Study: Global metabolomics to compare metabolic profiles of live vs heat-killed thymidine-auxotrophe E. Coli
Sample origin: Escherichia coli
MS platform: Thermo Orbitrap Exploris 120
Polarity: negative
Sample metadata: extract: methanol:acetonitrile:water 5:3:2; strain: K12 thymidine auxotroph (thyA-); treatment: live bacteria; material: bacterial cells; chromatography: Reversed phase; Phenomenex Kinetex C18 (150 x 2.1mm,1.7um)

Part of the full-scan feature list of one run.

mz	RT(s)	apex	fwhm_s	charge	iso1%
207.106	106	4.2e5	2	-	-
297.171	106	1.2e5	2	-	-
213.113	106	1.0e5	5	-	-
273.134	106	9.2e4	6	-	-
461.167	106	8.9e4	2	-	-
173.037	106	8.7e4	2	-	-
295.122	106	8.5e4	1	-	-
165.056	106	8.5e4	2	-	-
227.041	106	1.2e5	3	-	-
290.028	106	1.1e5	5	-	-
262.033	106	1.1e5	5	-	-
213.026	106	1.0e5	2	-	-
211.098	106	8.5e4	4	-	-
244.985	106	6.3e4	2	-	-
192.856	107	7.5e4	11	-	-
162.839	107	6.6e4	6	-	-
357.977	107	2.3e5	5	-	-
101.024	107	1.7e5	16	-	-
239.129	107	1.5e5	3	-	-
234.064	107	1.4e5	3	-	-
241.057	107	1.2e5	3	-	-
106.041	107	1.1e5	2	-	-
197.020	107	7.6e4	2	-	-
255.124	107	6.9e4	7	-	-
195.139	107	6.5e4	1	-	-
236.096	107	3.9e5	1	-	-
121.029	107	3.7e5	3	-	-
85.029	107	2.8e5	2	-	-
87.009	107	2.8e5	5	-	-
283.119	107	1.3e5	3	-	-
171.066	107	1.2e5	2	-	-
280.000	107	8.8e4	4	-	-
497.188	107	8.4e4	3	-	-
224.056	107	7.5e4	1	-	-
157.069	107	7.4e4	4	-	-
230.986	107	7.2e4	2	-	-
185.082	107	2.8e5	4	-	-
175.080	107	1.7e5	5	-	-
322.000	107	1.6e5	5	-	-
483.152	107	1.1e5	1	-	-
359.974	107	1.1e5	6	-	-
331.140	107	8.3e4	4	-	-
329.124	107	7.6e4	2	-	-
165.837	108	6.9e5	3	-	-
189.077	108	2.3e5	1	-	-
245.139	108	2.1e5	3	-	-
417.213	108	2.1e5	2	1	27
169.834	108	2.0e5	2	-	-
241.574	108	2.0e5	1	-	-
289.129	108	1.4e5	2	-	-
247.072	108	1.4e5	2	-	-
201.113	108	1.2e5	3	-	-
317.124	108	1.1e5	2	-	-
201.077	108	8.4e4	6	-	-
172.106	108	8.1e4	5	-	-
179.071	108	7.3e4	7	-	-
258.106	108	6.7e4	3	-	-
144.032	108	6.0e4	4	-	-
247.119	108	5.9e4	4	-	-
103.040	108	4.2e5	2	-	-
341.003	108	2.0e5	4	-	-
343.140	108	1.2e5	4	-	-
285.075	108	7.1e4	4	-	-
687.272	108	6.4e4	1	-	-
134.895	108	7.0e5	4	-	-
497.167	108	6.4e5	2	1	22
185.118	108	5.5e5	5	1	17
173.118	108	3.3e5	5	-	-
146.025	108	3.0e5	2	-	-
239.071	108	2.3e5	2	-	-
239.069	108	2.2e5	3	-	-
519.149	108	2.1e5	2	-	-
281.143	108	1.5e5	2	-	-
363.943	108	1.4e5	7	-	-
354.031	108	1.3e5	4	-	-
277.059	108	1.2e5	6	-	-
217.010	108	9.8e4	2	-	-
289.166	108	8.9e4	9	-	-
359.171	108	8.7e4	9	-	-
319.140	108	7.0e4	3	-	-
333.969	108	5.9e4	5	-	-
355.029	108	5.1e5	4	1	18
300.044	108	5.0e5	4	1	14
249.078	108	4.2e5	2	2	36
278.055	108	2.8e5	6	-	-
363.060	108	2.5e5	4	-	-
380.051	108	1.7e5	4	-	-
355.019	108	1.4e5	4	-	-
416.980	108	1.2e5	4	-	-
434.991	108	1.1e5	4	-	-
379.018	108	1.0e5	2	-	-
436.988	108	9.8e4	4	-	-
363.166	108	9.3e4	1	-	-
381.048	108	8.8e4	4	-	-
330.974	108	7.7e4	6	-	-
343.125	108	6.5e4	4	-	-
305.124	108	6.3e4	2	-	-
268.072	108	6.1e4	3	-	-
241.081	109	4.9e5	6	1	8
169.834	109	3.4e5	1	-	-
149.061	109	2.6e5	4	-	-
301.166	109	2.1e5	2	-	-
445.138	109	2.0e5	5	-	-
342.001	109	1.9e5	5	-	-
307.065	109	1.7e5	4	-	-
241.108	109	1.6e5	2	-	-
303.145	109	1.4e5	4	-	-
356.016	109	1.3e5	6	-	-
378.021	109	1.0e5	4	-	-
408.990	109	9.2e4	5	-	-
377.076	109	9.0e4	4	-	-
223.101	109	8.7e4	6	-	-
205.109	109	8.7e4	2	-	-
409.988	109	7.3e4	6	-	-
145.051	109	6.1e4	4	-	-
268.983	109	1.2e5	2	-	-
329.109	109	7.6e4	5	-	-
359.011	109	6.6e4	4	-	-
414.995	109	6.2e4	3	-	-
301.096	109	6.8e5	6	1	9
431.229	109	5.6e5	1	1	20
302.073	109	4.9e5	6	-	-
257.103	109	3.9e5	4	-	-
255.088	109	3.9e5	2	2	30
279.048	109	2.9e5	6	-	-
167.834	109	2.8e5	14	-	-
115.076	109	2.2e5	7	-	-
118.927	109	1.9e5	4	-	-
281.088	109	1.6e5	6	-	-
367.032	109	1.6e5	5	-	-
331.972	109	1.4e5	6	-	-
259.192	109	1.1e5	2	-	-
213.186	109	7.9e4	5	-	-
329.161	109	7.4e4	4	-	-
161.100	109	6.0e5	2	-	-
267.073	109	5.7e5	5	-	-
121.030	109	5.2e5	4	-	-
229.145	109	4.9e5	2	-	-
377.022	109	4.3e5	5	-	-
146.025	109	3.8e5	3	-	-
241.145	109	2.8e5	7	-	-
190.859	109	1.4e5	12	-	-
222.067	109	1.3e5	6	-	-
346.049	109	1.2e5	3	-	-
259.155	109	9.9e4	7	-	-
225.113	109	9.7e4	4	-	-
347.047	109	9.0e4	8	-	-
197.082	109	8.8e4	4	-	-
142.020	109	8.4e4	4	-	-
76.969	109	6.9e4	5	-	-
367.948	109	6.8e4	5	-	-
149.945	109	6.8e4	3	-	-
357.025	109	6.5e4	3	-	-
86.025	109	6.3e4	1	-	-
319.176	109	6.3e4	3	-	-
169.834	110	5.3e5	4	-	-
103.040	110	4.2e5	1	-	-
261.026	110	2.3e5	9	-	-
317.161	110	1.7e5	4	-	-
412.998	110	1.6e5	2	-	-
321.081	110	1.3e5	6	-	-
262.096	110	1.3e5	1	-	-
521.119	110	1.0e5	5	-	-
342.999	110	9.2e4	5	-	-
269.140	110	8.9e4	10	-	-
73.029	110	8.3e4	8	-	-
596.220	110	7.5e4	1	-	-
136.863	110	6.9e4	5	-	-
135.045	110	3.2e5	3	-	-
227.129	110	2.2e5	8	-	-
357.014	110	1.1e5	7	-	-
569.201	110	1.0e5	1	-	-
321.155	110	7.9e4	2	-	-
89.941	110	6.9e4	8	-	-
167.837	110	6.0e5	7	-	-
215.092	110	4.5e5	2	-	-
362.970	110	3.1e5	1	-	-
318.980	110	3.1e5	2	-	-
171.832	110	2.5e5	4	-	-
249.153	110	1.8e5	2	-	-
155.071	110	1.5e5	9	-	-
147.947	110	1.4e5	12	-	-
99.045	110	1.2e5	9	-	-
333.156	110	1.0e5	6	-	-
145.027	110	7.8e4	9	-	-
641.091	110	7.5e4	8	-	-
332.971	110	7.3e4	5	-	-
144.923	110	7.2e4	2	-	-
99.926	110	6.4e4	14	-	-
151.040	111	1.6e5	6	-	-
279.127	111	1.0e5	4	-	-
104.954	111	7.7e4	12	-	-
173.829	111	7.3e4	8	-	-
268.076	111	6.3e4	4	-	-
349.073	111	2.1e5	11	-	-
351.052	111	1.3e5	5	-	-
98.025	111	8.8e4	15	-	-
269.103	111	7.4e4	1	-	-
197.118	111	7.4e4	8	-	-
315.181	111	6.2e5	2	1	18
